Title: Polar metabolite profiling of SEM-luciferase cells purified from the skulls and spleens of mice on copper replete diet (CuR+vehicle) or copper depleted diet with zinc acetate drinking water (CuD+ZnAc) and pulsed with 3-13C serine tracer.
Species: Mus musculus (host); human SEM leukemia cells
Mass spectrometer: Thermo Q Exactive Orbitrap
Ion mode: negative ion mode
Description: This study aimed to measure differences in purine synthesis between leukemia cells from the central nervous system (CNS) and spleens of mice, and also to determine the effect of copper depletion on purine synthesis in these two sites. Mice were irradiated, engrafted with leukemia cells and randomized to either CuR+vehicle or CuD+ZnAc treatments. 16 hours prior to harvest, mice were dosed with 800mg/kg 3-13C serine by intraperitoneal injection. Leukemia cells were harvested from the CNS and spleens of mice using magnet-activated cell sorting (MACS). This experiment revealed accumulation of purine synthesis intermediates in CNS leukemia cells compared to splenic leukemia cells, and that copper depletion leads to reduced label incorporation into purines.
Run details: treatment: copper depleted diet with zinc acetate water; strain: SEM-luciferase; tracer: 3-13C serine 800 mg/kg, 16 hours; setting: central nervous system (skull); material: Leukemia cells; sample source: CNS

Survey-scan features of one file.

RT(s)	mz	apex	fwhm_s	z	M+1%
384	339.201	5.6e6	68	1	18
384	255.234	5.0e6	63	1	19
385	259.047	7.8e6	28	1	11
390	135.030	1.1e7	13	-	-
392	190.036	8.3e6	57	-	-
395	130.015	5.5e6	44	1	6
400	287.053	9.1e6	15	1	11
402	145.015	5.6e6	29	-	-
405	167.022	3.0e7	12	1	7
405	94.981	1.0e7	18	-	-
406	138.986	6.6e6	28	-	-
406	363.039	5.7e6	31	-	-
408	129.020	2.0e7	7	-	-
408	195.052	1.0e7	28	1	8
411	355.053	4.8e6	38	-	-
412	335.044	3.4e7	26	-	-
412	173.010	3.0e7	67	1	7
412	94.981	1.1e7	7	-	-
412	334.048	9.4e6	24	-	-
412	337.059	8.2e6	25	1	14
413	245.044	1.1e8	31	-	-
414	163.025	1.1e8	36	1	6
415	307.049	5.4e7	23	-	-
415	165.041	3.9e7	15	1	6
415	103.004	2.6e7	20	1	3
415	129.020	1.9e7	10	-	-
415	306.053	1.4e7	22	-	-
415	309.064	1.3e7	32	-	-
415	211.002	1.2e7	20	-	-
415	114.056	1.1e7	7	-	-
415	106.996	7.4e6	36	1	7
415	320.999	6.4e6	22	1	10
417	279.054	5.3e7	31	1	9
417	316.992	3.6e7	20	1	11
417	278.057	1.3e7	31	1	13
417	246.047	7.1e6	31	-	-
418	135.030	2.0e8	33	1	5
418	197.987	8.9e7	67	1	8
419	308.052	5.1e6	25	-	-
422	128.036	5.4e6	20	-	-
426	129.020	1.9e7	10	-	-
426	181.072	5.2e6	16	1	8
427	142.999	6.3e6	38	-	-
428	103.004	1.9e7	5	-	-
429	114.056	7.1e6	6	-	-
430	289.996	1.9e7	35	1	7
433	103.004	1.4e7	6	-	-
436	165.041	3.2e7	22	-	-
436	115.004	1.9e7	7	-	-
437	103.004	1.5e7	13	-	-
438	129.020	1.6e7	7	-	-
440	309.047	9.3e6	17	1	13
440	281.052	6.4e6	14	1	11
440	319.049	5.0e6	16	1	11
443	129.020	1.7e7	5	-	-
443	96.970	1.3e7	36	-	-
443	92.928	4.9e6	23	-	-
445	321.050	1.4e7	13	1	13
446	129.020	1.8e7	14	-	-
446	179.057	7.9e6	10	-	-
452	145.006	5.3e6	19	-	-
453	214.997	1.0e7	24	-	-
454	145.015	2.4e9	21	1	6
454	118.051	4.8e7	9	-	-
454	87.009	1.6e7	17	-	-
456	154.063	2.3e7	8	-	-
456	291.037	2.0e7	11	1	16
457	115.004	7.4e7	25	-	-
457	180.991	3.7e7	18	1	5
457	145.009	1.7e7	14	-	-
457	71.014	7.0e6	23	-	-
457	161.010	6.4e6	27	-	-
457	337.042	6.3e6	13	1	14
458	145.010	1.6e7	11	-	-
458	308.100	8.6e6	14	1	13
459	182.010	5.5e6	38	-	-
459	130.062	5.0e6	13	-	-
460	142.999	5.2e7	30	1	6
460	154.063	3.0e7	11	1	8
460	135.030	3.0e7	9	-	-
460	208.986	2.7e7	34	1	6
460	105.020	5.0e6	32	-	-
461	118.051	1.0e8	15	1	5
461	242.081	4.0e7	19	1	8
461	129.020	3.1e7	6	-	-
461	128.036	9.8e6	56	1	7
461	231.052	8.0e6	11	1	15
462	226.997	1.3e8	15	1	6
462	292.073	4.8e7	19	1	9
462	99.009	9.5e6	31	-	-
462	323.063	6.4e6	26	1	13
462	226.013	5.0e6	44	1	13
464	175.025	1.3e9	14	-	-
465	195.052	7.2e7	10	1	7
465	211.002	7.8e6	15	-	-
465	365.055	5.1e6	17	1	14
466	165.041	2.6e8	10	1	5
466	369.086	6.2e6	10	1	14
467	338.079	7.0e6	11	-	-
468	339.075	2.9e7	9	1	11
469	96.970	1.9e7	10	-	-
469	135.030	1.7e7	5	-	-
469	664.121	1.0e7	13	1	32
470	331.073	1.6e8	27	1	12
470	168.013	1.2e8	6	-	-
470	272.090	1.3e7	26	-	-
470	139.985	7.6e6	21	-	-
470	98.967	7.2e6	26	-	-
472	88.041	5.5e7	8	-	-
472	349.060	8.4e6	16	-	-
472	291.970	7.9e6	11	1	11
472	318.097	4.9e6	13	1	10
473	255.993	5.0e7	13	1	10
473	402.015	7.1e6	13	1	16
473	138.015	6.0e6	13	1	9
473	171.007	5.8e6	13	-	-
473	137.007	4.6e6	11	1	10
474	142.999	1.7e7	49	-	-
474	124.008	9.8e6	9	-	-
474	512.993	8.5e6	9	1	20
474	170.009	6.3e6	11	1	6
475	212.003	1.5e7	14	1	11
475	432.026	1.4e7	14	1	20
475	169.016	1.0e7	11	-	-
475	94.981	6.1e6	8	-	-
475	265.057	4.7e6	15	-	-
476	88.041	5.3e7	13	1	3
476	121.012	5.9e6	11	1	6
476	165.002	5.2e6	13	1	10
477	153.997	2.3e7	26	-	-
477	96.970	1.3e7	10	-	-
478	146.046	6.0e6	22	-	-
480	257.982	7.8e6	26	-	-
480	693.124	7.2e6	9	1	39
480	678.141	6.9e6	9	1	34
481	346.057	2.1e8	10	1	15
481	245.031	8.9e6	16	1	11
483	662.106	9.4e6	11	1	33
484	191.020	3.7e7	38	1	7
484	522.089	3.3e7	10	1	23
484	471.072	3.2e7	9	1	19
484	94.981	8.4e6	13	-	-
484	375.039	6.4e6	10	1	17
484	540.055	6.0e6	8	1	23
485	367.053	2.8e7	15	-	-
485	145.062	2.7e7	10	1	6
485	456.088	2.1e7	21	1	16
488	87.009	2.8e7	6	-	-
488	838.142	8.9e6	14	1	50
488	787.123	8.4e6	9	1	43
488	125.007	5.4e6	16	-	-
489	124.008	5.5e8	14	1	2
489	249.023	3.9e7	13	-	-
489	499.053	2.0e7	10	1	14
489	271.005	1.1e7	17	-	-
489	624.070	6.5e6	8	-	-
490	300.040	1.7e8	17	1	9
490	113.025	1.2e7	7	-	-
490	175.040	8.8e6	33	-	-
491	174.018	3.1e7	35	-	-
491	71.014	6.7e6	11	-	-
491	112.988	6.6e6	8	-	-
491	175.002	4.7e6	11	-	-
493	87.009	3.5e7	7	-	-
493	175.015	3.0e7	24	-	-
493	175.013	1.5e7	23	-	-
494	174.998	5.0e6	21	-	-
496	174.962	2.0e7	17	-	-
496	113.025	1.6e7	26	-	-
496	175.090	7.4e6	16	-	-
497	175.088	2.0e7	31	-	-
497	116.007	1.1e7	32	-	-
498	175.037	1.4e7	37	-	-
498	322.022	1.0e7	32	-	-
499	175.032	4.9e7	24	-	-
500	351.058	3.1e8	29	1	14
500	87.009	3.7e7	7	-	-
500	175.085	1.4e7	18	-	-
500	175.010	1.1e7	24	-	-
500	175.042	9.2e6	6	-	-
502	175.025	9.9e9	21	1	7
502	71.014	7.1e6	15	-	-
504	115.004	2.1e8	29	-	-
505	175.035	2.9e7	34	-	-
505	454.158	5.1e6	18	-	-
506	175.017	7.6e7	23	-	-
506	359.044	2.9e7	50	-	-
507	373.040	2.9e7	23	-	-
507	211.002	1.1e7	30	-	-
507	358.048	8.2e6	40	-	-
507	161.046	5.0e6	11	-	-
509	175.018	7.3e7	23	1	6
512	174.964	2.1e7	22	-	-
512	112.988	9.2e6	37	-	-
512	374.044	6.3e6	21	-	-
513	175.019	5.4e7	11	1	12
513	128.036	3.6e7	5	-	-
513	102.056	1.9e7	3	-	-
514	127.004	1.8e7	47	1	9
515	489.087	5.2e6	10	-	-
516	277.057	9.3e6	33	-	-
516	146.040	5.9e6	6	-	-
516	483.107	5.6e6	10	1	30
517	534.124	4.8e7	10	1	18
517	129.020	2.5e7	41	-	-
518	153.997	5.3e7	13	-	-
518	164.012	2.4e7	13	2	18
518	329.032	1.4e7	13	-	-
518	291.084	8.0e6	15	1	11
518	893.227	6.6e6	8	1	29
518	182.010	4.7e6	21	-	-
520	313.054	7.1e7	14	1	18
520	154.999	1.5e7	26	-	-
520	476.085	7.3e6	9	1	21
520	147.043	5.4e6	13	-	-
521	146.046	1.4e9	14	1	6
521	128.036	1.9e8	16	1	6
521	102.056	8.9e7	14	1	5
521	156.023	5.1e7	13	2	14
521	367.053	2.8e7	46	1	15
521	138.020	1.1e7	13	1	8
521	358.092	8.9e6	16	-	-
521	505.146	8.5e6	11	1	27
521	157.022	7.6e6	11	-	-
521	717.195	5.0e6	13	-	-
521	460.108	4.7e6	10	1	30
522	344.061	6.0e6	16	-	-
523	129.020	2.8e7	6	-	-
523	329.113	2.2e7	10	1	11
523	106.996	1.5e7	17	-	-
523	101.025	1.4e7	9	-	-
523	74.025	1.0e7	17	-	-
523	688.215	4.9e6	10	1	27
524	168.044	1.3e7	16	-	-
524	315.082	5.5e6	9	-	-
525	96.970	2.0e7	17	-	-
525	182.059	1.9e7	24	1	7
525	132.031	1.8e7	5	-	-
525	244.060	1.4e7	24	1	6
525	123.999	7.9e6	21	-	-
525	104.036	6.6e6	16	-	-
525	146.053	4.7e6	16	-	-
526	214.049	6.6e7	14	1	7
526	573.149	5.6e6	10	1	17
529	390.082	1.7e7	16	1	16
530	174.041	2.4e7	14	-	-
530	175.036	4.8e6	10	-	-
531	94.981	9.1e6	14	-	-
532	132.031	1.1e8	13	1	5
532	160.062	1.2e7	13	-	-
533	131.083	2.8e7	15	1	6
533	343.996	5.2e6	16	-	-
533	272.055	5.0e6	14	-	-
534	174.089	2.3e7	15	1	7
536	300.050	9.5e6	14	1	11
537	686.126	1.4e7	15	1	27
538	503.056	4.0e8	15	1	21
538	304.062	3.3e8	15	1	11
538	123.999	1.2e7	31	1	8
538	88.041	6.1e6	14	-	-
538	307.066	5.7e6	16	1	12
538	525.038	5.4e6	14	1	24
539	153.997	3.7e8	17	1	6
539	251.024	2.1e7	15	2	22
540	435.080	1.6e7	14	1	19
540	375.039	1.1e7	25	1	13
541	347.040	2.6e7	13	1	11
541	129.020	2.4e7	9	-	-
541	675.074	1.5e7	10	1	25
541	115.004	1.4e7	15	-	-
541	94.981	1.1e7	7	-	-
544	171.007	1.8e8	13	1	4
545	343.021	1.3e7	10	1	9
545	354.995	5.9e6	14	1	21
545	175.995	5.0e6	13	2	13
546	75.009	1.1e7	11	-	-
546	352.998	1.0e7	13	-	-
547	363.035	1.1e7	16	1	13
552	111.009	1.8e7	16	-	-
552	101.025	1.6e7	9	-	-
552	429.060	1.3e7	15	1	15
552	135.030	1.1e7	21	-	-
554	337.057	1.5e7	14	1	12
554	487.102	1.3e7	15	1	17
554	145.015	8.3e6	8	-	-
555	323.030	6.6e7	14	1	10
555	94.981	9.3e6	5	-	-
556	426.024	2.4e8	14	1	16
556	750.065	5.2e6	9	1	27
557	346.057	3.4e7	14	1	17
557	134.048	1.1e7	22	1	12
557	290.968	8.3e6	14	1	7
557	853.059	8.0e6	10	1	37
559	515.057	9.0e6	14	1	19
559	313.045	6.5e6	14	1	10
560	277.944	3.0e7	15	1	7
560	385.064	5.6e6	63	-	-
561	87.009	4.3e7	11	1	4
561	391.034	3.9e7	17	1	14
561	135.030	1.0e7	26	-	-
562	147.030	1.8e8	24	1	6
562	117.020	5.0e7	14	1	5
562	165.041	1.4e7	25	1	7
562	94.981	1.1e7	9	-	-
562	85.030	9.5e6	13	-	-
563	129.020	1.4e8	25	-	-
563	606.077	1.1e8	14	1	20
563	302.534	4.5e7	15	1	6
563	111.009	2.5e7	13	-	-
563	101.025	2.1e7	10	-	-
563	427.055	1.7e7	15	1	13
563	99.009	1.2e7	15	1	6
563	408.048	1.2e7	15	-	-
563	390.038	1.0e7	17	-	-
564	409.045	4.4e7	16	1	16
564	419.070	7.0e6	15	1	14
565	87.009	4.4e7	6	-	-
567	209.031	3.3e7	22	1	7
567	99.009	1.2e7	8	-	-
567	94.981	1.1e7	8	-	-
567	303.036	9.2e6	16	2	31
567	130.023	8.3e6	24	1	16
568	191.020	1.7e8	25	1	7
568	87.009	4.3e7	8	-	-
568	383.048	2.1e7	19	-	-
568	401.059	1.7e7	19	1	17
568	613.144	5.8e6	13	1	29
569	85.030	8.9e6	10	1	5
571	175.025	1.3e8	15	-	-
571	341.074	5.3e6	31	-	-
572	243.028	4.7e6	11	-	-
573	128.036	3.4e7	17	-	-
573	145.015	1.6e7	19	-	-
575	106.996	1.4e7	13	-	-
575	94.981	8.5e6	6	-	-
576	105.020	7.8e6	7	-	-
577	140.012	4.7e8	11	1	3
577	281.032	1.6e8	13	1	5
577	347.041	8.2e7	15	1	15
577	488.061	2.5e7	11	1	20
577	704.094	1.1e7	9	1	16
577	422.052	8.4e6	11	1	10
577	845.115	8.3e6	9	1	20
577	563.072	6.2e6	10	1	11
578	173.017	8.8e6	15	2	19
578	303.014	6.7e6	14	-	-
579	163.025	2.0e7	7	-	-
580	145.015	2.3e7	8	1	6
580	106.996	1.2e7	6	-	-
580	75.009	1.1e7	8	1	2
580	94.981	8.6e6	16	-	-
581	105.020	1.2e7	10	1	3
583	163.025	2.2e7	8	1	6
584	207.015	1.8e7	15	1	8
584	219.979	9.7e6	21	1	3
584	379.009	4.9e6	8	-	-
585	96.970	1.3e8	8	-	-
585	237.989	6.7e7	11	1	3
585	153.997	5.6e7	6	-	-
585	445.018	9.0e6	10	1	17
585	425.040	6.8e6	9	1	15
585	618.008	4.8e6	7	1	11
586	407.029	2.0e7	9	1	13
586	423.024	1.1e7	8	1	13
586	335.967	6.8e6	11	-	-
586	715.986	5.2e6	8	1	11
587	78.959	3.1e7	6	-	-
587	245.972	8.4e6	11	1	6
587	672.942	5.3e6	9	1	8
589	96.970	2.0e8	13	-	-
589	176.936	6.4e7	9	-	-
589	133.015	8.1e6	8	-	-
589	433.944	5.4e6	11	-	-
592	194.947	8.1e7	14	-	-
592	129.020	2.7e7	16	-	-
592	292.924	1.6e7	13	-	-
592	106.996	1.5e7	15	-	-
592	158.926	4.7e6	16	-	-
593	420.023	8.7e6	11	1	10
593	216.929	5.2e6	21	-	-
595	322.046	2.0e7	14	1	9
596	96.970	1.5e8	7	-	-
596	333.060	1.9e7	13	1	11
596	127.004	5.5e6	69	-	-
598	128.036	3.4e7	35	-	-
600	134.018	1.5e7	6	-	-
601	179.057	5.0e7	10	1	6
603	133.015	3.9e8	14	1	5
603	274.026	1.3e7	10	-	-
603	94.981	9.1e6	17	-	-
603	333.028	8.2e6	16	1	12
603	480.984	5.3e6	14	1	14
604	275.022	5.3e7	10	1	9
604	115.004	3.9e7	15	1	4
607	135.030	1.3e7	8	-	-
609	173.010	1.4e7	30	-	-
610	445.055	7.2e7	14	1	13
611	106.996	1.7e7	20	-	-
613	78.959	8.2e6	9	-	-
614	168.991	7.5e6	13	-	-
